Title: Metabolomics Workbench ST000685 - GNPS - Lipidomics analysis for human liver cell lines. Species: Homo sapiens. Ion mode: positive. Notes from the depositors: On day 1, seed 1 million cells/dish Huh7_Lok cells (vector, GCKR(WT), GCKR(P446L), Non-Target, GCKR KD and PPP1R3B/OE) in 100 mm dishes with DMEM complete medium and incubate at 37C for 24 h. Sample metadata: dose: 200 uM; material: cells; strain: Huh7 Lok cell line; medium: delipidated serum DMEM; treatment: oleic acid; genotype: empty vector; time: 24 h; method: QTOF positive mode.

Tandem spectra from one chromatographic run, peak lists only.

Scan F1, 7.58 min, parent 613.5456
312.2612 | 17
313.2650 | 18
314.2683 | 11
339.2885 | 11
340.2914 | 25
341.2947 | 28
342.2982 | 17
578.5121 | 100
596.5208 | 8
613.5533 | 52

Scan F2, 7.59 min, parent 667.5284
311.2354 | 4
339.2881 | 7
383.1402 | 7
439.2036 | 17
495.2668 | 38
551.3287 | 26
555.3420 | 4
607.3917 | 55
611.4039 | 7
667.5261 | 100

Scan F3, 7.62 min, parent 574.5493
262.2505 | 25
264.2694 | 7
280.2610 | 6
290.2820 | 6
299.2557 | 6
300.2613 | 11
314.2733 | 7
539.4926 | 41
557.5078 | 6
574.5549 | 100

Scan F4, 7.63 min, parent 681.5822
439.2036 | 4
440.2072 | 6
495.2660 | 15
496.2697 | 24
551.3292 | 13
552.3322 | 36
607.3914 | 9
608.3951 | 54
664.4566 | 100
681.5807 | 7

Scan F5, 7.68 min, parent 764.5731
102.1270 | 52
184.0724 | 100
185.0769 | 26
186.0762 | 17
495.2650 | 19
551.3279 | 25
579.5364 | 36
607.3848 | 31
623.5014 | 12
663.4527 | 94

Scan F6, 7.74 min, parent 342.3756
57.0750 | 3
58.0745 | 2
70.0753 | 3
124.1237 | 2
198.2207 | 2
254.2835 | 15
255.2890 | 2
272.2925 | 11
301.1412 | 37
342.3745 | 100

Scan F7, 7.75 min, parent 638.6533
311.2574 | 5
337.2740 | 9
338.2763 | 18
339.2871 | 41
340.2930 | 46
341.2955 | 35
367.3112 | 6
603.5253 | 100
620.5947 | 7
621.5363 | 16

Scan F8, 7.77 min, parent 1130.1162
184.0732 | 8
299.3055 | 3
327.3364 | 4
565.5676 | 100
820.1512 | 14
820.6526 | 16
821.1542 | 7
832.6626 | 3
833.6624 | 3
1130.1290 | 34

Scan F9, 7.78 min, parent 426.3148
118.9191 | 2
162.9461 | 14
180.9574 | 3
184.0733 | 2
222.0188 | 3
240.0307 | 2
264.2677 | 14
417.3142 | 16
417.8158 | 4
426.3195 | 100

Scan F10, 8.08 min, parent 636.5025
271.2430 | 13
282.2761 | 9
289.2514 | 12
313.2732 | 76
337.2722 | 26
339.2894 | 52
363.2887 | 14
601.5209 | 100
618.6155 | 34
619.5266 | 40

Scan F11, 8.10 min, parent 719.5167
321.2101 | 31
339.2210 | 9
347.2246 | 2
377.2362 | 4
395.2469 | 1
578.5209 | 2
599.4687 | 1
604.5368 | 1
659.4935 | 45
719.5151 | 100

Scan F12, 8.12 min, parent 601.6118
313.2730 | 32
314.2778 | 30
327.2902 | 27
328.2933 | 24
339.2859 | 5
341.3029 | 5
342.3051 | 5
494.5649 | 10
566.5233 | 100
584.5349 | 7

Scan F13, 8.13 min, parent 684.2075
221.0832 | 5
281.0480 | 5
341.0183 | 22
355.0702 | 10
359.0280 | 4
397.3659 | 5
398.3693 | 8
429.0893 | 26
668.5893 | 38
684.2043 | 100

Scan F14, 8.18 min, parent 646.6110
262.2518 | 18
264.2679 | 8
280.2657 | 4
282.2779 | 2
339.2909 | 2
610.5929 | 6
616.6038 | 2
628.5401 | 2
628.6035 | 63
646.6066 | 100

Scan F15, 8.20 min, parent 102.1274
53.0045 | 1
57.0722 | 2
58.0675 | 17
60.0470 | 60
60.0831 | 35
61.0047 | 1
68.0034 | 1
72.0820 | 2
74.0976 | 8
102.1293 | 100

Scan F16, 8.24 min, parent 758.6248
184.0727 | 83
322.3470 | 3
335.3300 | 3
339.2893 | 100
420.3239 | 54
617.5854 | 11
740.5967 | 4

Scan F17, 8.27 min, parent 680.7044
88.1131 | 20
339.2897 | 1
495.2694 | 6
551.3273 | 15
568.3208 | 1
593.5931 | 7
607.3945 | 13
662.6627 | 8
663.4536 | 42
680.7009 | 100

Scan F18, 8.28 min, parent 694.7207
102.1285 | 7
309.2781 | 9
311.2948 | 11
341.3061 | 6
579.5331 | 100
593.5995 | 10
676.6622 | 8
677.5195 | 8
677.5862 | 5
694.7171 | 20

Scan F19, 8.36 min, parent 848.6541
184.0730 | 2
654.6181 | 17
707.5919 | 7
778.6125 | 17
789.5809 | 9
789.6497 | 2
805.5712 | 4
837.6834 | 8
845.9589 | 1
848.6475 | 100

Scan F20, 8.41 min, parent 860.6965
184.0705 | 1
561.4203 | 2
677.5521 | 1
711.6316 | 1
759.5757 | 1
800.4888 | 1
801.5444 | 3
834.6793 | 17
857.9176 | 2
860.6934 | 100

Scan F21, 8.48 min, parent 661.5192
292.3015 | 1
303.2686 | 2
341.3043 | 2
377.3045 | 2
606.6180 | 1
636.6166 | 2
643.5662 | 5
654.6368 | 6
659.4066 | 1
661.5173 | 100

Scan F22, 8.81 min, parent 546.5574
133.0967 | 1
156.1366 | 1
284.2961 | 7
293.2659 | 2
294.2798 | 3
529.3687 | 5
536.5781 | 45
544.7651 | 1
544.7932 | 1
546.5587 | 100

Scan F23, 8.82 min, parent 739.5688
184.0738 | 1
411.3331 | 2
451.4181 | 3
457.1984 | 1
550.4854 | 1
680.4981 | 2
721.6243 | 1
737.1409 | 1
737.2156 | 1
739.5726 | 100

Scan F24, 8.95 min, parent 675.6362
252.2674 | 2
264.2663 | 12
282.2779 | 2
368.3921 | 1
419.3324 | 2
657.6481 | 1
673.4494 | 1
675.6379 | 100

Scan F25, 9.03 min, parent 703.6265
184.0721 | 100
313.2735 | 21
341.3069 | 26
345.3177 | 24
429.3760 | 11
447.3804 | 21
611.5660 | 15
629.5820 | 20
685.6107 | 80
686.6450 | 70

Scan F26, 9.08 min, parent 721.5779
184.0714 | 1
397.2763 | 12
422.3758 | 1
423.3820 | 2
451.2263 | 1
580.5391 | 2
686.6168 | 11
704.6197 | 1
719.2585 | 1
721.5783 | 100

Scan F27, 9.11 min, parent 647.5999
264.2686 | 83
265.2720 | 58
278.2835 | 47
279.2877 | 40
282.2768 | 13
283.2840 | 9
441.2942 | 12
617.6475 | 14
629.6478 | 46
647.6049 | 100

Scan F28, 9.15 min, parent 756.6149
184.0728 | 46
431.3147 | 19
457.3324 | 64
483.3448 | 18
551.5045 | 10
573.4845 | 32
603.5356 | 100
615.5413 | 10
697.4755 | 38
754.1221 | 11

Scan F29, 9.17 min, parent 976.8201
339.2871 | 1
479.3734 | 3
603.5345 | 10
643.5288 | 12
659.5219 | 2
759.6086 | 1
907.7723 | 1
925.7844 | 6
941.7856 | 1
976.8195 | 100

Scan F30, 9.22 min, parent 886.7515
563.4666 | 10
575.5067 | 4
587.4689 | 10
589.4827 | 4
601.5196 | 5
603.5350 | 4
615.4977 | 4
617.5143 | 4
869.7236 | 10
886.7392 | 100

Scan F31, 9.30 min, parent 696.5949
311.2570 | 2
313.2725 | 2
337.2393 | 1
339.2883 | 5
397.3686 | 7
423.3828 | 2
425.3950 | 3
661.6137 | 25
664.6464 | 2
696.5972 | 100

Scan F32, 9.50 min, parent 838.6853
493.4246 | 15
551.5060 | 9
565.4828 | 24
567.4410 | 3
595.4745 | 3
761.5083 | 4
773.5460 | 4
817.6019 | 2
821.6636 | 3
838.6915 | 100

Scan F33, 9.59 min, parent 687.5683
284.2972 | 1
319.2252 | 6
340.3576 | 1
405.3095 | 1
592.6401 | 14
687.5693 | 100

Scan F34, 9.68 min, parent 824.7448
311.2599 | 2
519.4431 | 2
541.4159 | 2
542.4937 | 2
547.4764 | 2
551.4988 | 2
569.4485 | 3
570.4666 | 2
795.6480 | 21
824.7459 | 100

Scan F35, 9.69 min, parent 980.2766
221.0855 | 3
281.0504 | 8
341.0166 | 4
355.0700 | 7
429.0904 | 12
503.1089 | 9
545.4482 | 2
603.5526 | 2
962.8045 | 3
980.2774 | 100

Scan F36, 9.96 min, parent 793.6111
519.4403 | 14
520.4435 | 37
522.4584 | 20
523.4711 | 52
524.4750 | 100
547.4709 | 15
548.4753 | 36
549.4867 | 12
550.4915 | 28
793.6121 | 16

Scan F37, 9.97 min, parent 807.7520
507.4400 | 44
508.4437 | 78
521.4567 | 19
522.4593 | 34
535.4722 | 52
536.4753 | 100
548.4752 | 36
562.4913 | 30
564.5057 | 23
576.5071 | 38

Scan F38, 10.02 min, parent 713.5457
149.1290 | 1
163.1518 | 1
197.0811 | 13
235.1335 | 1
237.1149 | 1
301.1837 | 1
345.2395 | 1
517.4775 | 1
711.4018 | 3
713.5489 | 100

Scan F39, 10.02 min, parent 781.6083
197.0818 | 9
508.4441 | 10
510.4603 | 8
521.4587 | 7
522.4627 | 9
524.4752 | 9
536.4767 | 9
538.4918 | 13
763.7743 | 8
781.6133 | 100

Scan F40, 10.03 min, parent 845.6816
521.4572 | 19
522.4608 | 29
545.4573 | 29
546.4606 | 46
548.4764 | 19
573.4886 | 29
574.4918 | 54
575.5031 | 65
576.5062 | 100
828.7168 | 18

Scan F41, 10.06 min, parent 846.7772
522.4612 | 15
523.4650 | 13
546.4614 | 28
547.4680 | 42
573.4876 | 17
574.4933 | 33
575.5007 | 73
576.5081 | 83
577.5117 | 100
829.7240 | 16

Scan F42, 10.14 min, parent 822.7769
521.4549 | 19
522.4592 | 55
523.4630 | 57
548.4746 | 35
549.4818 | 65
550.4905 | 91
551.4935 | 100
576.5059 | 32
577.5102 | 49
579.5244 | 26

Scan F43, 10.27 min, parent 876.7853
575.4958 | 8
576.5006 | 13
577.5070 | 11
578.5188 | 6
604.5368 | 7
605.5419 | 13
606.5456 | 17
607.5485 | 11
859.7633 | 6
876.7861 | 100

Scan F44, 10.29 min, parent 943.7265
88.1132 | 17
89.1162 | 2
604.5359 | 1
615.5381 | 1
643.5260 | 1
877.7269 | 1
926.7887 | 1
943.7189 | 100

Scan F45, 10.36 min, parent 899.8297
575.5045 | 70
576.5077 | 100
578.5229 | 18
599.5041 | 21
600.5082 | 43
602.5234 | 19
628.5389 | 33
629.5511 | 22
630.5548 | 50
882.7649 | 38

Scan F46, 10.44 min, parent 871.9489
527.4829 | 16
573.4865 | 35
575.5042 | 23
589.5186 | 100
601.5175 | 31
602.5248 | 17
603.5325 | 79
629.5491 | 18
853.7733 | 16
857.7610 | 23

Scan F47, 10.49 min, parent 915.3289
590.5236 | 22
603.5339 | 25
604.5375 | 34
615.5336 | 58
616.5384 | 100
630.5536 | 18
632.6334 | 24
633.6374 | 25
898.7958 | 24
915.3353 | 45

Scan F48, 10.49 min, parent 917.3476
591.5267 | 4
604.5388 | 5
611.8799 | 5
612.8848 | 69
613.8917 | 35
616.5406 | 6
617.5399 | 9
618.5488 | 5
900.8086 | 4
917.3470 | 100

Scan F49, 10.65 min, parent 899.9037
573.5227 | 16
576.5071 | 29
577.5168 | 25
601.5229 | 20
603.5332 | 89
617.5416 | 18
627.5337 | 15
629.5462 | 32
881.7876 | 18
885.7909 | 100

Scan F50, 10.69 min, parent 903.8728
577.5188 | 15
578.5227 | 24
602.5229 | 11
603.5342 | 68
604.5374 | 100
605.5492 | 10
606.5516 | 18
629.5505 | 12
630.5546 | 28
886.7939 | 17

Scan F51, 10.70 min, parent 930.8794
578.5221 | 33
579.5254 | 73
603.5327 | 35
604.5375 | 72
605.5404 | 72
629.5491 | 41
630.5533 | 93
631.5563 | 100
657.5726 | 29
913.8127 | 61

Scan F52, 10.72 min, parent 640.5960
121.1016 | 2
135.1160 | 3
147.1161 | 3
151.1478 | 2
161.1318 | 3
247.2389 | 2
283.2646 | 5
356.3881 | 4
369.3518 | 100
640.5889 | 44

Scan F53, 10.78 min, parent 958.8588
606.5433 | 3
632.5710 | 3
633.5706 | 5
634.5757 | 5
635.5762 | 3
657.5735 | 4
658.5759 | 6
659.5826 | 6
941.8339 | 6
958.8605 | 100

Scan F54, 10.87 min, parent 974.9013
88.1123 | 12
625.5223 | 5
631.5657 | 4
651.5333 | 7
653.5507 | 7
657.5796 | 6
679.5621 | 14
873.7749 | 3
961.8205 | 100
974.9053 | 71

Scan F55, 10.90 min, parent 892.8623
563.5027 | 7
565.5185 | 18
577.5190 | 34
579.5339 | 18
591.5346 | 96
593.5500 | 100
605.5505 | 86
607.5649 | 4
619.5660 | 51
633.5818 | 6

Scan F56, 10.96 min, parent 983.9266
605.5506 | 22
606.5540 | 35
631.5656 | 28
632.5695 | 50
656.5689 | 44
659.5967 | 33
660.6009 | 64
683.5970 | 37
684.6006 | 82
966.8591 | 100

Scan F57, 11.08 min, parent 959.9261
576.5057 | 16
603.5343 | 25
604.5381 | 46
632.5691 | 27
634.5844 | 21
658.5844 | 15
659.5967 | 51
660.6002 | 100
688.6316 | 26
942.8571 | 17

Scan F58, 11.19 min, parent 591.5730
57.0730 | 2
71.0855 | 1
85.1015 | 1
99.1196 | 1
135.1188 | 1
141.1623 | 1
253.2502 | 1
265.2515 | 1
574.3914 | 1
591.5701 | 100

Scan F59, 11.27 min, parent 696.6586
147.1152 | 2
161.1321 | 3
175.1486 | 2
257.2237 | 2
259.2394 | 2
311.2944 | 2
369.3521 | 100
581.5400 | 2
679.6437 | 3
696.6660 | 36

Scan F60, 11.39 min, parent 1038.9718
317.2839 | 9
627.5350 | 23
629.5499 | 8
655.5660 | 71
687.6288 | 100
713.6444 | 17
715.6591 | 40
739.6598 | 76
1003.9083 | 12
1021.9184 | 70

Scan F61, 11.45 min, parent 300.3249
69.0721 | 2
71.0881 | 3
89.0599 | 4
130.9437 | 2
133.0842 | 8
180.9795 | 3
282.3153 | 6
283.1758 | 24
283.2564 | 9
300.3258 | 100

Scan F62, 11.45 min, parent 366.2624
88.1125 | 100
185.0425 | 1
203.0519 | 2
254.1887 | 1
366.2618 | 3

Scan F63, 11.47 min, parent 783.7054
146.9819 | 4
184.0741 | 9
367.3368 | 3
510.4611 | 3
578.5193 | 12
600.5042 | 21
724.4972 | 37
765.7599 | 4
781.0512 | 4
783.7007 | 100

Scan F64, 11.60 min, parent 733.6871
184.0726 | 11
185.0740 | 1
301.2954 | 1
367.3341 | 3
369.3523 | 1
445.4006 | 1
525.4639 | 1
553.5027 | 1
607.5428 | 1
733.6840 | 100

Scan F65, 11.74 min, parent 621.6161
57.0734 | 2
71.0866 | 1
85.1019 | 2
113.1365 | 1
229.2007 | 1
527.8919 | 1
619.6031 | 2
621.6187 | 100

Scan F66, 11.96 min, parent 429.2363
149.0443 | 1
165.0854 | 5
215.1306 | 4
341.0228 | 7
369.1173 | 9
371.1677 | 6
383.3308 | 11
414.3430 | 2
429.2407 | 100
